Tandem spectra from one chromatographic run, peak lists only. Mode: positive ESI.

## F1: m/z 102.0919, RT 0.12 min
strong (>30%): 60.045 102.089
medium (5-30%): 60.081

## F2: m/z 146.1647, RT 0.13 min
strong (>30%): 72.082 146.164
medium (5-30%): 58.068 84.081 112.111 129.138
weak (<5%): 75.093 104.995

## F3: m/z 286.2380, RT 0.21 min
strong (>30%): 251.193 269.203
medium (5-30%): 59.062 88.110 215.173 233.182 269.129 269.169 269.240
weak (<5%): 81.070 95.083 121.098 133.098 135.113 141.122 143.086 205.190 223.198

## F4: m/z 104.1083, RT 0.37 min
strong (>30%): 58.066 60.082 104.105
weak (<5%): 59.074 87.043

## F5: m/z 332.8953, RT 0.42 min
strong (>30%): 136.940 234.918
medium (5-30%): 332.895

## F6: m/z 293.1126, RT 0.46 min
strong (>30%): 112.895 293.115
medium (5-30%): 136.940
weak (<5%): 98.924 101.064 150.992 172.907 195.006 195.977 205.162 210.861 211.012 211.073 218.942 232.912 232.984 235.125 237.113

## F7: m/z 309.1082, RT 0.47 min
strong (>30%): 112.895 136.940
medium (5-30%): 193.081 210.871 226.984 227.075 234.920
weak (<5%): 179.048 180.054 208.059 210.894 211.068 249.026 249.043 249.093 291.156 291.169 291.196

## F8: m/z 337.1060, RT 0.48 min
strong (>30%): 337.109
medium (5-30%): 59.062 136.939 138.937 176.875 236.915 238.918 255.104 319.224
weak (<5%): 94.931 96.931 136.973 140.938 192.912 239.111 261.929 279.156 292.890

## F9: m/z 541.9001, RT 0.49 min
strong (>30%): 156.041 345.931 425.135 541.894
medium (5-30%): 112.894 136.941 138.938 165.970 181.959 245.956 319.112 343.921 359.902 361.905 383.887 442.150 443.935 444.140

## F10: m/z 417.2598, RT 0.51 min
strong (>30%): 417.257
medium (5-30%): 119.084 120.089 136.938 138.936 176.874 234.919 318.916 319.006 319.109
weak (<5%): 218.947 220.942 236.919 316.917 317.040 317.123 318.879 356.851

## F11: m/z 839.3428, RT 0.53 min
strong (>30%): 425.136 453.167
medium (5-30%): 839.342

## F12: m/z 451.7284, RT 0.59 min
strong (>30%): 73.066 145.117 416.326 434.218 434.343 435.332
medium (5-30%): 55.053 158.171 320.324

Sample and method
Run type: pooled QC
Method: positive mode QTOF
Data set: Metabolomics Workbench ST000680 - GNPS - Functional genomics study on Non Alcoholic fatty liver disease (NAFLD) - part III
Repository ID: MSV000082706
